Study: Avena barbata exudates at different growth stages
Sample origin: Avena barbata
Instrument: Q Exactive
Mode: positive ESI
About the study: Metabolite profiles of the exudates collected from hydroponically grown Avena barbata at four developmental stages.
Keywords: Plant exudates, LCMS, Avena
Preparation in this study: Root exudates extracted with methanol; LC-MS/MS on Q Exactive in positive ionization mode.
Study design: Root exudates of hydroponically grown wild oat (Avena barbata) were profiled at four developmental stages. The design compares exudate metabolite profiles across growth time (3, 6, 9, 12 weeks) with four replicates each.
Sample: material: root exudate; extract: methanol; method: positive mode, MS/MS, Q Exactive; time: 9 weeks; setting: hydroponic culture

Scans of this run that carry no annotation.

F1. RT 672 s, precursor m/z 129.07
Strong (over 50%): m/z 83.0614	129.0665
Medium (10 to 50%): m/z 87.0674
Weak (up to 10%): m/z 84.0647	82.0659	69.0710	83.0864

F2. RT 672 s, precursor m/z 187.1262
Strong (over 50%): m/z 187.1270	88.0225	104.9931
Medium (10 to 50%): m/z 83.0865	164.0235
Weak (up to 10%): m/z 116.9866	134.9969	98.9764	142.0688	105.0488	182.0337	161.0126	130.9390

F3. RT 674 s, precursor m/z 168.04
Strong (over 50%): m/z 126.0225
Medium (10 to 50%): m/z 144.0326	151.0175	127.0621	89.0606	121.0170
Weak (up to 10%): m/z 108.0118	164.0240	162.0436	151.0974	152.0707	123.9750	143.9906	153.8231	107.0867	109.0659	126.9395	62.8988

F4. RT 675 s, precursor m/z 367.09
Strong (over 50%): m/z 59.0615
Medium (10 to 50%): m/z 60.0567	309.0415
Weak (up to 10%): m/z 310.0365

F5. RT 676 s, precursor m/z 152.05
Strong (over 50%): m/z 152.0478
Medium (10 to 50%): m/z 59.0741	58.0663
Weak (up to 10%): m/z 89.0605	135.1156	93.0708	134.0604

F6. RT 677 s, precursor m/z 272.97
Strong (over 50%): m/z 272.9710
Medium (10 to 50%): m/z 212.0964	213.0980	214.0922	238.0721
Weak (up to 10%): m/z 256.0830	130.0513	79.9151	83.0549	59.0613	54.0103

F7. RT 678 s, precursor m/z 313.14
Strong (over 50%): m/z 62.0611	91.0551
Medium (10 to 50%): m/z 149.0239	63.0645
Weak (up to 10%): m/z 272.9711	289.9519	92.0584	205.0866	285.0305	307.9619

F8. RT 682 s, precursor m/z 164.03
Strong (over 50%): m/z 142.0354	120.0038	164.0300
Medium (10 to 50%): m/z 62.9828	119.0196	160.0463
Weak (up to 10%): m/z 137.0296	124.0249	105.0341	141.9931	101.0094

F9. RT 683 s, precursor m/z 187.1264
Strong (over 50%): m/z 187.1270	88.0225
Medium (10 to 50%): m/z 104.9931	124.0376	83.0864
Weak (up to 10%): m/z 105.0488	96.0063	142.0687

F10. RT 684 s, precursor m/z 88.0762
Strong (over 50%): m/z 88.0766
Medium (10 to 50%): m/z 70.0662	72.0818
Weak (up to 10%): m/z 72.0454

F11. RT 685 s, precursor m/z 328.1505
Strong (over 50%): m/z 328.1512	227.1032
Medium (10 to 50%): m/z 98.9850	174.9928	196.0723
Weak (up to 10%): m/z 114.0556	176.9896	251.0003	252.9977	228.1063	185.0924	286.1411	183.1128	210.1240	282.1461	238.1197	310.1404	164.0298	181.0988

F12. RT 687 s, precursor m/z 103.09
Strong (over 50%): m/z 86.0609
Medium (10 to 50%): m/z 56.0506
Weak (up to 10%): m/z 87.0643	60.0818	69.0346	103.0874

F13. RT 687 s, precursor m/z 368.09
Strong (over 50%): m/z 60.0567
Medium (10 to 50%): m/z 59.0615	310.0374
Weak (up to 10%): m/z 309.0420

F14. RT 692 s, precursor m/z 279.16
Strong (over 50%): m/z 149.0240
Medium (10 to 50%): m/z 221.0195	104.1080	57.0711
Weak (up to 10%): m/z 104.9932	205.0869	262.1287	150.0275	167.0346

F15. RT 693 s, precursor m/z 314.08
Strong (over 50%): m/z 91.0552	296.0753	149.0240
Medium (10 to 50%): m/z 272.9711	92.0583	150.0274
Weak (up to 10%): m/z 224.0540	297.0789	278.0646	225.9770	212.0957	205.0869	62.0612

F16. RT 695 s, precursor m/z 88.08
Strong (over 50%): m/z 88.0766
Medium (10 to 50%): m/z 70.0662	72.0818
Weak (up to 10%): m/z 72.0455

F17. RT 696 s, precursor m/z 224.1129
Strong (over 50%): m/z 206.1031
Medium (10 to 50%): m/z 188.0925	224.1135	158.0822	86.0610
Weak (up to 10%): m/z 74.0612	207.1064	149.0241	62.0614	170.0816	128.0713

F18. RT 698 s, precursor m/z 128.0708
Strong (over 50%): m/z 128.0713
Medium (10 to 50%): m/z 84.0454	82.0661	100.0766	87.0675	110.0611
Weak (up to 10%): m/z 55.0554	83.0866	56.0507	70.0408	69.0710	85.0486	86.0609	99.9143	86.0971	83.0498	81.0455	111.0553	101.0604	60.0886	72.0452

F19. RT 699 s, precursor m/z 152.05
Strong (over 50%): m/z 152.0480
Medium (10 to 50%): m/z 59.0741	58.0663
Weak (up to 10%): m/z 89.0607	59.0502	107.0869	134.0608	95.0503	69.0346

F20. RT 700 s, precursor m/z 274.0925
Strong (over 50%): m/z 238.0720	130.0506	256.0825
Medium (10 to 50%): m/z 226.0719	97.0293	274.0932	142.0506	192.0663
Weak (up to 10%): m/z 239.0753	127.0396	109.0292	257.0866	114.0558	84.0455	227.0752	210.0770	164.0712	154.0504	131.0535	180.0665

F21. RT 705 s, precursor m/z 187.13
Strong (over 50%): m/z 187.1271	104.9932	88.0225
Weak (up to 10%): m/z 83.0865	142.0692	105.0491	163.0193

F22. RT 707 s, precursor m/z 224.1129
Strong (over 50%): m/z 206.1032
Medium (10 to 50%): m/z 188.0925	224.1130	86.0610	158.0817
Weak (up to 10%): m/z 160.0291	149.0242	178.0398	74.0612	207.1061	97.0295	62.0611	128.0715

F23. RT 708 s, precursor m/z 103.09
Strong (over 50%): m/z 87.0450
Medium (10 to 50%): m/z 86.0610	69.0346

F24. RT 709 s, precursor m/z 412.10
Strong (over 50%): m/z 59.0615
Medium (10 to 50%): m/z 309.0420	60.0568
Weak (up to 10%): m/z 310.0355

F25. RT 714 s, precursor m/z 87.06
Strong (over 50%): m/z 69.0346
Medium (10 to 50%): m/z 70.0379
Weak (up to 10%): m/z 68.0506	53.0034	70.0662

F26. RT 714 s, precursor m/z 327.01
Strong (over 50%): m/z 98.9851	174.9929
Medium (10 to 50%): m/z 251.0011
Weak (up to 10%): m/z 327.0093

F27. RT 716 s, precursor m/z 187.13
Strong (over 50%): m/z 187.1270	88.0225	104.9931
Weak (up to 10%): m/z 83.0867	62.9829	163.0188	142.0693	105.0490	130.9392

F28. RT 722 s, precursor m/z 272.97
Strong (over 50%): m/z 272.9708
Medium (10 to 50%): m/z 175.1196	257.1617
Weak (up to 10%): m/z 72.0818	105.9453	104.9068	96.0688

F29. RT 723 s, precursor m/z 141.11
Strong (over 50%): m/z 112.0877	85.0770
Medium (10 to 50%): m/z 116.9867	98.9763	98.0722	134.9971	58.0662
Weak (up to 10%): m/z 71.0616	119.0194	117.9900	74.0974	136.0007	99.9796	56.9659	113.0911

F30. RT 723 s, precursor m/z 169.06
Strong (over 50%): m/z 151.0485	152.0325
Medium (10 to 50%): m/z 127.0621	169.0594	152.0713
Weak (up to 10%): m/z 124.0379	145.9657	109.0655	72.0455	89.0606

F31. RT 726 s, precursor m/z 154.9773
Strong (over 50%): m/z 149.9726	131.9620
Weak (up to 10%): m/z 95.0612	69.9621	154.9781	85.0769	113.9515	58.0662	110.9883

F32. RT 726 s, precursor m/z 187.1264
Strong (over 50%): m/z 187.1271	88.0225
Medium (10 to 50%): m/z 104.9932	83.0865
Weak (up to 10%): m/z 142.0692	105.0491	152.0710	124.0765

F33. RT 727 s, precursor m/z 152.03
Strong (over 50%): m/z 59.0741	58.0663
Medium (10 to 50%): m/z 89.0606
Weak (up to 10%): m/z 124.0377	109.0647	59.0502

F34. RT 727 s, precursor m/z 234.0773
Strong (over 50%): m/z 234.0779	144.9936
Medium (10 to 50%): m/z 112.0741
Weak (up to 10%): m/z 217.1078	133.0616	74.0611	217.0854

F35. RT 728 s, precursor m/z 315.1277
Strong (over 50%): m/z 169.0590
Medium (10 to 50%): m/z 151.0483	152.0325
Weak (up to 10%): m/z 212.0958	91.0552	170.0629	298.0898	297.1049

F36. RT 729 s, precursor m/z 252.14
Strong (over 50%): m/z 208.1065
Medium (10 to 50%): m/z 104.1079	241.9881
Weak (up to 10%): m/z 98.9852	235.1203	169.0593	209.1106	59.0503	223.9772	110.0721	132.1026

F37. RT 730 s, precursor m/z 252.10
Strong (over 50%): m/z 208.1065
Medium (10 to 50%): m/z 252.0972	241.9885	104.1079	223.9779
Weak (up to 10%): m/z 169.0589	98.9851	235.1199	59.0503	209.1093	110.0721	132.1027

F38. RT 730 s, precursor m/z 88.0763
Strong (over 50%): m/z 88.0766
Medium (10 to 50%): m/z 72.0818	70.0662
Weak (up to 10%): m/z 72.0455

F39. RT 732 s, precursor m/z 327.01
Strong (over 50%): m/z 98.9851	174.9928
Medium (10 to 50%): m/z 251.0014

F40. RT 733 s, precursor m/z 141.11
Strong (over 50%): m/z 112.0877	85.0770
Medium (10 to 50%): m/z 116.9866	98.0722	98.9763	134.9971	58.0663
Weak (up to 10%): m/z 71.0615	119.0195	117.9899	99.9796	136.0004	56.9659	74.0974	113.0912

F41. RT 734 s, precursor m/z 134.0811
Strong (over 50%): m/z 98.0610
Medium (10 to 50%): m/z 134.0818	116.0714	71.0502	99.0450	70.0662
Weak (up to 10%): m/z 55.0190	117.0551	56.0506	88.0224	55.0554	59.0504	73.0660

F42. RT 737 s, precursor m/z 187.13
Strong (over 50%): m/z 187.1271	88.0225
Medium (10 to 50%): m/z 104.9932
Weak (up to 10%): m/z 83.0866	105.0490	142.0693

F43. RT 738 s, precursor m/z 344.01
Strong (over 50%): m/z 300.0254
Medium (10 to 50%): m/z 112.1003
Weak (up to 10%): m/z 112.9404	241.0120	172.0141	228.0047	301.0287	70.9429	130.9514	69.9350	88.9533	256.0352	70.0663	184.0506	259.0225	97.9536	262.9828	155.0112	160.0142	302.0224	114.9561	128.9720

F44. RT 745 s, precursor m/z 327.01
Strong (over 50%): m/z 98.9851	174.9929
Medium (10 to 50%): m/z 251.0011
Weak (up to 10%): m/z 310.1302	327.0075

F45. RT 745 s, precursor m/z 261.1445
Strong (over 50%): m/z 86.0974
Medium (10 to 50%): m/z 261.1461	148.0611
Weak (up to 10%): m/z 244.1177	149.0240	69.0710	87.1007

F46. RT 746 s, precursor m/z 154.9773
Strong (over 50%): m/z 149.9726	131.9620
Medium (10 to 50%): m/z 95.0613
Weak (up to 10%): m/z 154.9779	69.9621	58.0663	59.0741	113.9519	112.0877	109.1020	138.0169	113.9643

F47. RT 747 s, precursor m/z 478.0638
Strong (over 50%): m/z 133.0614	346.0108
Medium (10 to 50%): m/z 302.0207	478.0651
Weak (up to 10%): m/z 87.0563	347.0143	112.1003

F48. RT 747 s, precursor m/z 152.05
Strong (over 50%): m/z 152.0479
Medium (10 to 50%): m/z 59.0742	58.0663
Weak (up to 10%): m/z 89.0606	59.0502	107.0863	95.0501

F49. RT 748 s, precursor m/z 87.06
Strong (over 50%): m/z 70.0298
Medium (10 to 50%): m/z 70.0662	87.0563
Weak (up to 10%): m/z 69.0346	71.0332

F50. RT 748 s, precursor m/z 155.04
Strong (over 50%): m/z 149.9726	131.9620
Medium (10 to 50%): m/z 155.0432
Weak (up to 10%): m/z 95.0613	138.0167	69.9620	58.0663	110.9882	150.9760	112.0876	85.0769	109.1021

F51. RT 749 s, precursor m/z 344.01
Strong (over 50%): m/z 300.0255
Medium (10 to 50%): m/z 112.1003
Weak (up to 10%): m/z 212.0963	112.9405	228.0042	301.0293	172.0139	130.9514	241.0120	88.9533	70.9429	69.9351	259.0227	62.0611	184.0505	70.0662	128.9718	97.9536	256.0353	302.0210	114.9565	113.9846

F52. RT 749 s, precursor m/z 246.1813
Strong (over 50%): m/z 246.1822	147.1134	129.1029
Medium (10 to 50%): m/z 86.0974	72.0819	130.0870	228.1716	84.0817
Weak (up to 10%): m/z 229.1192	183.1142	229.1447	101.1083	129.0552	83.0864	147.0657	183.1502	148.1169	104.9932	211.1319

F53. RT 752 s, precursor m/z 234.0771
Strong (over 50%): m/z 234.0779	144.9936
Medium (10 to 50%): m/z 112.0740
Weak (up to 10%): m/z 217.1081	147.0768	217.0831	60.0455	163.0041	173.0806

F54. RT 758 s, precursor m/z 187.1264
Strong (over 50%): m/z 187.1271	88.0225
Medium (10 to 50%): m/z 104.9931	83.0866
Weak (up to 10%): m/z 142.0691	176.0410	105.0491	163.0183

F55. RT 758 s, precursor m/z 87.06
Strong (over 50%): m/z 70.0298
Medium (10 to 50%): m/z 70.0662	87.0563
Weak (up to 10%): m/z 69.0345	71.0331

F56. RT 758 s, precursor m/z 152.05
Strong (over 50%): m/z 152.0479
Medium (10 to 50%): m/z 59.0741	58.0663
Weak (up to 10%): m/z 89.0608	134.0607	59.0503	107.0860	110.8914

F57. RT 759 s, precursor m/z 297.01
Strong (over 50%): m/z 297.0072
Medium (10 to 50%): m/z 189.0877	236.9859
Weak (up to 10%): m/z 280.0913	184.0198	169.0593	254.9963	251.0031	278.9970	240.0828	123.0537	71.0503	268.0227	102.0558	253.0177	269.0126	223.0060	190.0920	152.0329	279.1080	88.0767	237.0099

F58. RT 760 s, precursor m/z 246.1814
Strong (over 50%): m/z 246.1823	147.1134	129.1029
Medium (10 to 50%): m/z 86.0974	72.0819	130.0870	84.0818	228.1719
Weak (up to 10%): m/z 229.1451	211.1320	129.0554	147.0654	83.0866	104.9931	229.1198	101.1082	111.0450

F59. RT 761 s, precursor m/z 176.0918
Strong (over 50%): m/z 176.0925	116.0714
Medium (10 to 50%): m/z 87.0450	98.0610	140.0712	118.0870	149.0241	90.0560	159.9988
Weak (up to 10%): m/z 159.0148	129.1050	130.0328	70.0662

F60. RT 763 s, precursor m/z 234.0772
Strong (over 50%): m/z 234.0781	144.9936
Medium (10 to 50%): m/z 112.0741
Weak (up to 10%): m/z 217.1081	216.0991	217.0831	106.0508	173.0820	88.0226

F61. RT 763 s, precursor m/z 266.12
Strong (over 50%): m/z 248.1138
Medium (10 to 50%): m/z 230.1031
Weak (up to 10%): m/z 249.1172	182.0819	104.0716	116.0714

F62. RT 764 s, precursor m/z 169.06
Strong (over 50%): m/z 151.0485	127.0621	152.0325
Medium (10 to 50%): m/z 152.0710	169.0593
Weak (up to 10%): m/z 124.0873	123.1175	145.9653	72.0455	89.0605	109.0651	81.0704	100.9891	56.9987

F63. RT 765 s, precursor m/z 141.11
Strong (over 50%): m/z 112.0878	85.0770
Medium (10 to 50%): m/z 116.9867	98.0722	98.9762	134.9972	58.0662
Weak (up to 10%): m/z 71.0615	119.0198	136.0008	117.9899	99.9794	56.9660	71.9531	74.0974
